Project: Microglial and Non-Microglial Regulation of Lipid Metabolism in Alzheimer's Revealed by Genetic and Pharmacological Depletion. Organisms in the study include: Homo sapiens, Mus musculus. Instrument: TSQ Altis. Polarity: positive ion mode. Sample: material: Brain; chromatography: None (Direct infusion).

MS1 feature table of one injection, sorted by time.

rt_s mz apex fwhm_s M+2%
45 992.8 2.0e5 3 -
45 608.6 2.5e5 4 -
46 504.7 2.5e5 5 -
46 983.8 2.5e5 5 -
46 718.9 2.4e5 3 -
46 998.1 2.3e5 4 -
47 957.8 2.6e5 9 -
47 521.7 2.5e5 6 -
47 955.8 2.4e5 3 -
47 966.0 2.3e5 8 -
47 983.3 2.4e5 11 -
47 988.8 2.3e5 10 -
47 997.1 2.2e5 4 -
48 929.1 2.5e5 5 -
48 939.8 1.9e5 5 -
49 957.5 2.6e5 14 -
50 890.0 2.5e5 4 -
50 989.7 2.4e5 6 -
50 857.8 1.8e5 4 -
50 659.8 2.2e5 7 -
50 619.9 2.1e5 4 -
51 969.5 2.7e5 12 -
51 994.5 2.6e5 290 -
51 982.8 2.6e5 10 -
51 910.8 2.5e5 7 -
51 663.0 2.4e5 6 -
51 923.8 2.2e5 3 -
51 985.0 2.0e5 4 -
52 972.1 2.6e5 6 -
52 506.0 2.5e5 5 -
52 905.2 2.4e5 8 -
53 911.4 2.6e5 271 -
53 907.0 2.5e5 9 -
53 856.1 2.7e5 3 -
54 660.3 2.5e5 254 -
54 905.5 2.3e5 3 -
54 635.0 2.2e5 5 -
54 993.2 2.1e5 9 -
55 506.3 2.7e5 7 -
55 929.0 1.7e5 6 -
55 906.2 2.5e5 16 -
55 988.5 2.3e5 255 -
55 998.0 2.2e5 250 -
56 854.0 2.6e5 8 -
56 992.5 2.5e5 278 -
56 949.3 2.2e5 5 -
56 963.6 2.6e5 262 -
56 983.6 2.5e5 331 -
56 637.8 2.0e5 3 -
57 586.7 2.6e5 3 -
57 666.7 2.5e5 5 -
57 517.9 2.5e5 4 -
57 835.3 2.4e5 5 -
57 921.1 2.3e5 8 -
57 910.0 2.1e5 4 -
57 899.0 2.0e5 4 -
57 955.3 2.7e5 247 -
57 708.1 2.4e5 4 -
57 959.1 2.4e5 267 -
57 905.8 2.4e5 3 -
58 863.2 2.6e5 253 -
58 652.0 2.6e5 4 -
58 622.9 2.6e5 246 -
58 602.8 2.4e5 254 -
58 965.7 2.1e5 254 -
58 725.9 2.0e5 4 -
58 982.4 2.4e5 256 -
59 871.2 2.5e5 254 -
59 954.8 2.3e5 250 -
59 991.6 2.6e5 21 -
59 988.9 2.4e5 246 -
59 885.0 2.4e5 246 -
59 732.9 2.3e5 246 -
59 996.2 2.3e5 256 -
59 959.7 2.3e5 254 -
59 672.9 1.7e5 251 -
60 697.9 2.5e5 245 -
60 714.9 2.5e5 258 -
60 843.0 2.5e5 245 -
60 956.2 2.3e5 246 -
60 869.2 2.3e5 246 -
60 917.9 2.0e5 244 -
301 712.8 2.2e5 244 -
301 720.2 2.1e5 249 -
303 640.9 2.4e5 249 -
303 960.8 2.2e5 247 -
303 954.0 1.9e5 245 -
303 748.9 2.4e5 14 -
303 895.9 2.3e5 19 -
303 611.0 2.1e5 7 -
303 939.8 2.0e5 10 -
304 873.7 2.4e5 7 -
304 975.7 2.4e5 27 -
304 966.8 2.2e5 5 -
304 963.2 2.2e5 14 -
304 611.7 2.1e5 250 -
304 920.3 2.0e5 6 -
304 925.1 1.8e5 246 -
304 713.9 1.7e5 247 -
304 986.2 1.6e5 9 -
305 976.4 2.6e5 23 -
305 918.2 2.0e5 14 -
305 707.9 1.6e5 10 -
305 935.3 1.5e5 3 -
306 905.9 2.5e5 25 -
306 867.7 2.3e5 253 -
307 661.7 1.7e5 7 -
307 830.9 2.6e5 8 -
307 665.0 2.2e5 255 -
308 644.5 2.4e5 259 -
308 706.1 2.3e5 9 -
308 979.5 2.2e5 252 -
308 619.0 2.2e5 14 -
308 629.7 2.1e5 11 -
308 646.5 2.1e5 14 -
308 877.0 2.1e5 8 -
309 909.4 2.6e5 331 -
309 605.0 2.5e5 11 -
309 666.7 2.3e5 10 -
309 958.0 2.2e5 10 -
309 953.2 2.0e5 252 -
309 676.0 1.7e5 15 -
310 871.2 2.6e5 13 -
310 881.7 2.5e5 255 -
310 991.1 2.0e5 258 -
311 641.8 2.3e5 14 -
311 991.5 2.2e5 26 -
311 969.9 2.2e5 258 -
311 623.5 1.9e5 10 -
311 919.8 1.9e5 19 -
311 659.1 2.6e5 3 -
311 905.6 2.6e5 9 -
311 665.9 2.1e5 8 -
311 985.0 2.0e5 9 -
312 625.4 2.4e5 12 -
312 699.0 1.9e5 11 -
313 879.2 2.7e5 10 -
313 988.5 2.4e5 20 -
313 843.7 2.4e5 13 -
313 874.9 2.2e5 6 -
313 975.1 2.2e5 3 -
313 732.0 2.1e5 14 -
313 615.2 2.0e5 22 -
314 751.2 2.5e5 9 -
314 633.8 2.5e5 9 -
314 874.1 2.4e5 7 -
314 649.0 2.3e5 15 -
314 704.8 2.0e5 7 -
314 927.1 2.0e5 6 -
314 974.1 1.9e5 7 -
315 951.1 2.3e5 13 -
315 935.1 1.6e5 6 -
315 986.2 1.4e5 6 -
315 663.8 2.5e5 27 -
315 881.4 2.2e5 5 -
315 729.3 2.2e5 17 -
315 977.0 2.1e5 10 -
316 958.5 2.5e5 19 -
316 641.0 2.4e5 14 -
316 944.0 2.3e5 9 -
316 994.8 2.3e5 10 -
316 888.2 2.3e5 18 -
316 689.9 2.1e5 17 -
316 660.1 2.1e5 14 -
316 644.0 1.9e5 8 -
316 602.1 1.9e5 8 -
316 987.9 1.9e5 8 -
316 733.0 1.7e5 4 -
316 924.9 1.6e5 11 -
317 992.2 1.9e5 18 -
317 672.0 1.9e5 16 -
318 938.9 2.2e5 7 -
318 961.4 2.1e5 14 -
319 649.5 2.4e5 11 -
319 900.2 2.0e5 12 -
319 990.0 1.9e5 11 -
319 905.0 1.8e5 6 -
319 960.0 1.8e5 18 -
319 643.6 2.5e5 25 -
319 898.0 2.3e5 7 -
319 962.6 2.2e5 30 -
320 908.6 2.6e5 25 -
320 831.8 2.3e5 7 -
320 716.0 2.1e5 12 -
320 875.8 2.1e5 10 -
320 963.1 1.8e5 24 -
321 863.0 2.1e5 4 -
321 689.3 2.0e5 6 -
321 942.0 1.6e5 8 -
322 620.7 2.5e5 6 -
322 685.3 2.5e5 11 -
322 874.0 2.1e5 4 -
322 967.3 2.0e5 22 -
322 971.8 1.5e5 4 -
322 968.9 1.2e5 10 -
323 675.2 2.6e5 24 -
323 626.0 2.2e5 13 -
323 928.1 2.1e5 7 -
323 927.2 1.9e5 14 -
323 645.4 2.3e5 12 -
324 719.4 2.2e5 11 -
324 912.8 2.1e5 14 -
324 644.5 1.9e5 11 -
324 884.8 1.8e5 10 -
325 623.9 2.6e5 14 -
325 961.6 2.4e5 35 -
325 872.0 2.1e5 3 -
325 914.1 2.1e5 6 -
325 623.0 2.0e5 17 -
326 690.0 2.5e5 6 -
326 926.7 2.2e5 13 -
326 973.7 2.2e5 12 -
326 977.0 2.0e5 14 -
326 957.2 2.0e5 6 -
327 690.4 2.6e5 10 -
327 966.3 2.3e5 18 -
327 659.2 2.1e5 11 -
327 940.2 1.9e5 6 -
327 997.0 1.9e5 15 -
327 622.2 1.8e5 10 -
327 965.0 1.7e5 20 -
327 648.0 2.4e5 24 -
327 976.2 1.9e5 7 -
327 986.0 1.7e5 18 -
328 917.1 2.2e5 30 -
328 925.9 2.2e5 16 -
328 625.9 2.2e5 7 -
328 718.9 2.1e5 34 -
328 704.1 2.1e5 6 -
328 971.4 2.0e5 10 -
328 678.0 1.9e5 15 -
329 745.1 2.6e5 12 -
329 888.2 2.4e5 6 -
329 643.2 2.4e5 29 -
329 988.5 2.3e5 11 -
329 616.6 2.2e5 14 -
329 608.9 1.8e5 7 -
330 938.2 2.4e5 8 -
330 973.1 2.3e5 20 -
330 987.0 2.0e5 26 -
330 666.1 1.9e5 10 -
330 994.9 1.2e5 6 -
331 948.4 2.5e5 6 -
331 619.0 2.2e5 9 -
331 718.0 2.1e5 13 -
331 984.0 2.1e5 10 -
331 875.7 2.0e5 10 -
331 881.3 2.4e5 12 -
331 979.3 2.2e5 4 -
331 714.7 2.0e5 22 -
331 978.0 1.8e5 10 -
332 660.4 2.5e5 18 -
332 718.2 2.5e5 25 -
332 728.8 2.5e5 6 -
332 975.3 2.4e5 23 -
332 909.8 2.2e5 9 -
332 706.8 2.0e5 10 -
332 945.1 1.7e5 4 -
333 640.0 2.7e5 18 -
333 619.5 2.4e5 26 -
333 676.8 2.2e5 31 -
333 968.3 2.2e5 22 -
333 999.4 2.2e5 28 -
333 629.0 2.0e5 8 -
334 871.2 2.6e5 10 -
334 673.9 2.6e5 16 -
334 667.3 2.5e5 47 -
334 957.6 2.5e5 33 -
334 931.9 2.3e5 4 -
334 914.2 1.7e5 5 -
335 648.5 2.5e5 6 -
335 876.8 2.5e5 7 -
335 662.4 2.3e5 37 -
335 627.2 2.3e5 38 -
335 953.1 2.0e5 11 -
335 919.0 2.0e5 7 -
335 624.5 2.5e5 37 -
335 678.3 2.4e5 12 -
335 992.2 2.4e5 13 -
335 710.0 2.4e5 7 -
335 643.7 2.3e5 6 -
335 634.0 2.1e5 25 -
335 646.2 2.0e5 6 -
335 728.0 1.7e5 12 -
336 958.6 2.6e5 30 -
336 983.2 2.3e5 9 -
336 924.8 2.1e5 17 -
336 654.0 2.1e5 7 -
336 628.1 1.9e5 14 -
336 713.8 1.8e5 10 -
337 820.9 2.4e5 6 -
337 649.0 2.0e5 12 -
337 918.1 2.0e5 10 -
337 968.9 1.9e5 6 -
337 972.1 1.9e5 10 -
337 982.0 1.8e5 10 -
338 642.2 2.3e5 15 -
338 716.5 2.2e5 25 -
338 959.1 1.9e5 23 -
338 999.5 1.5e5 7 -
339 664.5 2.6e5 38 -
339 620.0 1.4e5 5 -
339 944.0 2.7e5 6 -
339 778.9 2.4e5 7 -
339 898.9 2.4e5 13 -
339 996.4 2.3e5 16 -
339 886.9 2.2e5 29 -
339 979.3 2.1e5 8 -
339 667.9 1.7e5 15 -
340 893.4 2.7e5 14 -
340 974.0 2.5e5 11 -
340 615.8 2.4e5 45 -
340 976.5 2.3e5 37 -
340 970.6 2.2e5 38 -
340 967.0 1.9e5 14 -
340 877.8 1.9e5 8 -
341 721.2 2.6e5 6 -
341 625.5 2.5e5 18 -
341 949.8 2.3e5 10 -
341 994.5 2.2e5 46 -
341 998.4 2.2e5 63 -
341 823.0 2.2e5 6 -
341 621.8 2.1e5 10 -
341 898.0 2.0e5 8 -
341 993.1 2.0e5 30 -
342 624.9 2.7e5 25 -
342 939.7 2.5e5 11 -
342 638.0 2.3e5 38 -
342 658.3 2.1e5 14 -
342 685.9 2.1e5 11 -
342 703.0 2.0e5 26 -
342 691.0 1.7e5 7 -
343 705.2 2.7e5 26 -
343 989.8 2.1e5 23 -
343 869.2 1.9e5 10 -
343 921.0 1.6e5 10 -
343 686.6 2.6e5 16 -
343 650.3 2.5e5 32 -
343 873.5 2.4e5 23 -
343 689.9 2.3e5 10 -
343 960.8 2.2e5 15 -
343 911.2 2.1e5 3 -
343 964.1 1.6e5 11 -
344 685.1 2.6e5 7 -
344 903.8 2.6e5 10 -
344 635.9 2.5e5 21 -
344 926.0 2.3e5 16 -
344 668.6 2.2e5 10 -
344 934.8 2.1e5 8 -
344 907.1 1.9e5 24 -
344 913.1 1.7e5 8 -
345 707.1 2.6e5 12 -
345 633.6 2.5e5 13 -
345 940.0 2.5e5 6 -
345 957.0 2.0e5 6 -
346 979.4 2.7e5 42 -
346 884.8 2.6e5 18 -
346 883.8 2.3e5 10 -
346 671.8 2.3e5 18 -
346 647.1 2.3e5 14 -
346 908.7 2.2e5 7 -
346 976.9 2.2e5 14 -
346 719.4 2.2e5 6 -
346 629.1 2.1e5 10 -
346 665.9 2.0e5 11 -
346 953.9 1.8e5 7 -
346 923.9 1.8e5 7 -
347 886.0 2.4e5 8 -
347 614.5 2.3e5 9 -
347 873.1 1.9e5 6 -
347 712.7 2.7e5 6 -
347 949.5 2.4e5 51 -
347 627.9 2.3e5 22 -
347 973.0 1.9e5 8 -
347 632.0 1.9e5 11 -
348 926.5 2.6e5 54 -
348 871.7 2.2e5 11 -
348 885.3 2.0e5 7 -
349 908.1 2.7e5 11 -
349 885.6 2.6e5 24 -
349 870.3 2.6e5 10 -
349 891.7 2.3e5 14 -
349 708.0 2.3e5 5 -
349 988.3 2.3e5 18 -
349 676.4 2.3e5 83 -
349 937.8 2.1e5 34 -
349 610.4 2.1e5 34 -
349 878.2 1.8e5 6 -
350 601.6 2.7e5 15 -
350 625.8 2.5e5 6 -
350 718.4 2.5e5 9 -
350 941.8 2.3e5 9 -
350 608.8 2.3e5 13 -
350 965.9 2.2e5 6 -
350 643.9 2.1e5 6 -
350 614.9 2.1e5 23 -
350 971.2 2.0e5 7 -
350 657.0 1.9e5 6 -
350 940.9 1.4e5 4 -
351 633.0 2.5e5 33 -
